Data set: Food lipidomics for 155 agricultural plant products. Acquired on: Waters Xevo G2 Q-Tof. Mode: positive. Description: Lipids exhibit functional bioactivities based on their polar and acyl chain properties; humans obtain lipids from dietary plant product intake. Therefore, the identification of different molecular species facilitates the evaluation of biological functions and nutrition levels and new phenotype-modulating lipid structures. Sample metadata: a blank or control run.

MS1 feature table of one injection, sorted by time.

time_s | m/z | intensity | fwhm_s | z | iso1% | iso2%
591 | 137.107 | 2.5e2 | 3 | - | - | -
591 | 450.360 | 2.2e2 | 2 | - | - | -
591 | 142.126 | 5.9e2 | 2 | - | - | -
591 | 251.127 | 3.5e2 | 2 | - | - | -
591 | 253.179 | 2.5e2 | 3 | - | - | -
591 | 111.093 | 2.2e2 | 4 | - | - | -
591 | 193.124 | 2.2e2 | 1 | - | - | -
591 | 217.108 | 1.9e2 | 2 | - | - | -
592 | 128.109 | 4.3e2 | 2 | - | - | -
592 | 155.119 | 3.0e2 | 6 | - | - | -
592 | 209.081 | 3.4e2 | 2 | - | - | -
593 | 171.148 | 5.8e2 | 4 | - | - | -
593 | 199.168 | 3.4e2 | 3 | - | - | -
593 | 219.173 | 3.2e2 | 2 | - | - | -
593 | 253.185 | 2.1e2 | 3 | - | - | -
593 | 183.144 | 6.2e2 | 3 | - | - | -
594 | 209.078 | 2.6e2 | 3 | - | - | -
594 | 171.154 | 3.9e2 | 2 | - | - | -
594 | 155.111 | 3.7e2 | 3 | - | - | -
594 | 207.171 | 3.1e2 | 3 | - | - | -
594 | 207.160 | 3.8e2 | 5 | - | - | -
594 | 111.088 | 2.8e2 | 1 | - | - | -
594 | 142.122 | 2.4e2 | 2 | - | - | -
594 | 241.190 | 2.2e2 | 2 | - | - | -
595 | 169.140 | 4.9e2 | 2 | - | - | -
595 | 139.123 | 4.3e2 | 3 | - | - | -
595 | 891.812 | 3.0e2 | 2 | - | - | -
595 | 128.109 | 2.7e2 | 3 | - | - | -
595 | 1500.417 | 4.5e2 | 1 | - | - | -
595 | 251.128 | 2.5e2 | 2 | - | - | -
595 | 142.126 | 2.3e2 | 2 | - | - | -
595 | 449.339 | 2.2e2 | 2 | - | - | -
595 | 933.873 | 2.0e2 | 2 | - | - | -
595 | 219.173 | 2.8e2 | 2 | - | - | -
596 | 129.109 | 2.8e2 | 2 | - | - | -
596 | 301.219 | 4.6e2 | 3 | - | - | -
596 | 251.185 | 3.4e2 | 2 | - | - | -
596 | 876.800 | 3.0e2 | 2 | - | - | -
597 | 1440.430 | 4.0e2 | 3 | - | - | -
597 | 237.113 | 2.5e2 | 2 | - | - | -
597 | 279.161 | 6.3e2 | 3 | - | - | -
597 | 167.037 | 5.1e2 | 11 | - | - | -
597 | 151.126 | 3.4e2 | 3 | - | - | -
598 | 392.277 | 3.2e2 | 4 | - | - | -
598 | 206.159 | 2.8e2 | 2 | - | - | -
598 | 1441.461 | 2.2e2 | 3 | - | - | -
598 | 301.214 | 5.7e2 | 1 | - | - | -
598 | 198.163 | 3.7e2 | 1 | - | - | -
599 | 199.172 | 3.0e2 | 4 | - | - | -
599 | 810.741 | 2.8e2 | 2 | - | - | -
599 | 413.267 | 2.8e2 | 2 | - | - | -
599 | 209.078 | 2.7e2 | 3 | - | - | -
599 | 156.117 | 6.5e2 | 1 | - | - | -
599 | 248.166 | 2.5e2 | 2 | - | - | -
599 | 129.103 | 4.2e2 | 7 | - | - | -
599 | 207.168 | 3.9e2 | 2 | - | - | -
600 | 111.093 | 2.3e2 | 2 | - | - | -
600 | 153.138 | 2.7e2 | 2 | - | - | -
600 | 235.170 | 2.5e2 | 4 | - | - | -
600 | 836.759 | 2.2e2 | 2 | - | - | -
600 | 139.126 | 6.3e2 | 3 | - | - | -
600 | 301.216 | 5.8e2 | 3 | - | - | -
600 | 183.157 | 3.0e2 | 3 | - | - | -
600 | 219.178 | 2.8e2 | 3 | - | - | -
601 | 158.151 | 4.0e2 | 1 | - | - | -
601 | 125.109 | 2.6e2 | 1 | - | - | -
601 | 195.124 | 2.1e2 | 4 | - | - | -
601 | 205.088 | 2.1e2 | 2 | - | - | -
601 | 436.354 | 4.0e2 | 1 | - | - | -
602 | 279.165 | 2.9e2 | 2 | - | - | -
602 | 199.164 | 2.7e2 | 2 | - | - | -
602 | 197.162 | 2.0e2 | 2 | - | - | -
602 | 142.126 | 3.0e2 | 3 | - | - | -
602 | 137.108 | 2.2e2 | 7 | - | - | -
603 | 171.150 | 5.7e2 | 3 | - | - | -
603 | 139.119 | 4.4e2 | 3 | - | - | -
603 | 167.037 | 3.4e2 | 3 | - | - | -
603 | 427.389 | 2.3e2 | 2 | - | - | -
604 | 301.218 | 5.0e2 | 4 | - | - | -
604 | 217.106 | 2.0e2 | 5 | - | - | -
604 | 157.136 | 2.0e2 | 4 | - | - | -
604 | 251.181 | 4.1e2 | 3 | - | - | -
604 | 156.140 | 2.4e2 | 2 | - | - | -
604 | 894.824 | 2.3e2 | 3 | - | - | -
605 | 428.382 | 2.3e2 | 2 | - | - | -
605 | 338.344 | 5.6e2 | 1 | - | - | -
605 | 167.034 | 5.4e2 | 3 | - | - | -
605 | 280.173 | 2.1e2 | 2 | - | - | -
605 | 450.358 | 3.1e2 | 3 | - | - | -
605 | 413.267 | 2.3e2 | 2 | - | - | -
605 | 251.125 | 3.1e2 | 7 | - | - | -
606 | 114.090 | 4.8e2 | 1 | - | - | -
606 | 198.161 | 2.1e2 | 3 | - | - | -
606 | 450.366 | 3.4e2 | 2 | - | - | -
606 | 142.125 | 2.8e2 | 4 | - | - | -
607 | 129.102 | 3.9e2 | 3 | - | - | -
607 | 234.053 | 2.5e2 | 2 | - | - | -
607 | 413.256 | 4.8e2 | 2 | - | - | -
607 | 171.154 | 4.1e2 | 2 | - | - | -
607 | 285.229 | 2.3e2 | 3 | - | - | -
607 | 171.131 | 5.0e2 | 2 | - | - | -
607 | 207.158 | 5.4e2 | 2 | - | - | -
607 | 249.150 | 3.6e2 | 2 | - | - | -
607 | 302.227 | 2.4e2 | 2 | - | - | -
607 | 267.164 | 2.1e2 | 2 | - | - | -
608 | 279.099 | 4.2e2 | 1 | - | - | -
608 | 129.106 | 2.9e2 | 3 | - | - | -
608 | 251.187 | 2.7e2 | 4 | - | - | -
608 | 217.113 | 2.1e2 | 2 | - | - | -
608 | 167.029 | 3.1e2 | 2 | - | - | -
608 | 170.154 | 2.4e2 | 3 | - | - | -
608 | 156.137 | 2.4e2 | 2 | - | - | -
608 | 260.207 | 2.2e2 | 2 | - | - | -
608 | 392.282 | 5.4e2 | 2 | - | - | -
608 | 128.107 | 4.3e2 | 2 | - | - | -
609 | 131.110 | 3.2e2 | 1 | - | - | -
609 | 183.140 | 2.2e2 | 2 | - | - | -
609 | 392.296 | 5.0e2 | 2 | - | - | -
609 | 279.160 | 4.4e2 | 4 | - | - | -
609 | 137.106 | 4.2e2 | 2 | - | - | -
609 | 251.190 | 3.3e2 | 2 | - | - | -
609 | 125.107 | 2.4e2 | 5 | - | - | -
610 | 155.119 | 4.7e2 | 2 | - | - | -
610 | 139.125 | 5.1e2 | 9 | - | - | -
610 | 171.103 | 1.9e2 | 3 | - | - | -
611 | 125.110 | 4.7e2 | 3 | - | - | -
611 | 449.344 | 3.2e2 | 2 | - | - | -
611 | 206.149 | 2.4e2 | 2 | - | - | -
611 | 908.872 | 3.7e2 | 2 | - | - | -
611 | 171.150 | 6.7e2 | 7 | - | - | -
611 | 413.259 | 4.1e2 | 3 | - | - | -
611 | 209.084 | 2.1e2 | 3 | - | - | -
611 | 158.157 | 2.1e2 | 3 | - | - | -
611 | 111.118 | 2.3e2 | 3 | - | - | -
611 | 198.164 | 2.3e2 | 2 | - | - | -
612 | 139.128 | 4.0e2 | 2 | - | - | -
612 | 876.792 | 2.7e2 | 2 | - | - | -
612 | 156.141 | 2.2e2 | 1 | - | - | -
612 | 125.107 | 2.1e2 | 2 | - | - | -
612 | 170.154 | 3.1e2 | 2 | - | - | -
612 | 219.180 | 2.6e2 | 2 | - | - | -
612 | 188.204 | 2.0e2 | 2 | - | - | -
613 | 199.172 | 5.4e2 | 8 | - | - | -
613 | 234.059 | 2.3e2 | 1 | - | - | -
613 | 251.186 | 3.4e2 | 3 | - | - | -
613 | 153.142 | 2.6e2 | 1 | - | - | -
613 | 934.865 | 2.1e2 | 3 | - | - | -
613 | 137.103 | 2.6e2 | 3 | - | - | -
614 | 155.120 | 6.1e2 | 2 | - | - | -
614 | 149.936 | 5.3e2 | 2 | - | - | -
614 | 450.351 | 3.5e2 | 2 | - | - | -
614 | 207.170 | 2.9e2 | 2 | - | - | -
614 | 850.781 | 2.7e2 | 2 | 1 | 38 | -
614 | 427.379 | 5.3e2 | 3 | - | - | -
614 | 171.153 | 5.0e2 | 2 | - | - | -
614 | 243.021 | 2.3e2 | 5 | - | - | -
615 | 209.086 | 3.4e2 | 3 | - | - | -
615 | 822.754 | 2.9e2 | 2 | - | - | -
615 | 125.106 | 2.3e2 | 2 | - | - | -
615 | 111.094 | 3.2e2 | 2 | - | - | -
615 | 235.178 | 2.1e2 | 2 | - | - | -
615 | 158.153 | 3.0e2 | 2 | - | - | -
616 | 183.150 | 5.5e2 | 3 | - | - | -
616 | 217.108 | 2.1e2 | 2 | - | - | -
616 | 156.139 | 3.0e2 | 2 | - | - | -
616 | 419.325 | 2.9e2 | 2 | - | - | -
616 | 251.128 | 2.0e2 | 4 | - | - | -
616 | 139.050 | 3.1e2 | 3 | - | - | -
616 | 934.887 | 3.1e2 | 2 | - | - | -
616 | 392.289 | 5.7e2 | 4 | - | - | -
616 | 219.185 | 2.0e2 | 2 | - | - | -
617 | 279.159 | 5.2e2 | 1 | - | - | -
617 | 167.032 | 4.3e2 | 7 | - | - | -
617 | 151.121 | 3.9e2 | 3 | - | - | -
617 | 235.172 | 2.5e2 | 3 | - | - | -
617 | 1514.442 | 2.3e2 | 2 | 1 | 74 | -
617 | 371.312 | 2.7e2 | 2 | - | - | -
617 | 188.946 | 3.8e2 | 2 | - | - | -
617 | 125.110 | 3.0e2 | 2 | - | - | -
617 | 156.113 | 2.5e2 | 1 | - | - | -
617 | 302.223 | 2.0e2 | 1 | - | - | -
618 | 158.156 | 2.0e2 | 4 | - | - | -
618 | 142.124 | 3.6e2 | 2 | - | - | -
618 | 199.168 | 2.7e2 | 2 | - | - | -
618 | 129.105 | 3.0e2 | 5 | - | - | -
619 | 279.155 | 4.6e2 | 2 | - | - | -
619 | 183.152 | 5.9e2 | 2 | - | - | -
619 | 129.100 | 4.2e2 | 3 | - | - | -
619 | 244.204 | 3.3e2 | 2 | - | - | -
620 | 922.897 | 2.4e2 | 4 | - | - | -
620 | 155.120 | 5.1e2 | 6 | - | - | -
620 | 156.120 | 4.0e2 | 2 | - | - | -
620 | 450.364 | 3.6e2 | 1 | - | - | -
621 | 165.143 | 2.1e2 | 2 | - | - | -
621 | 142.123 | 4.0e2 | 3 | - | - | -
621 | 165.137 | 2.8e2 | 2 | - | - | -
621 | 206.155 | 2.4e2 | 4 | - | - | -
622 | 137.108 | 2.3e2 | 3 | - | - | -
622 | 198.156 | 2.1e2 | 3 | - | - | -
622 | 824.788 | 2.0e2 | 2 | - | - | -
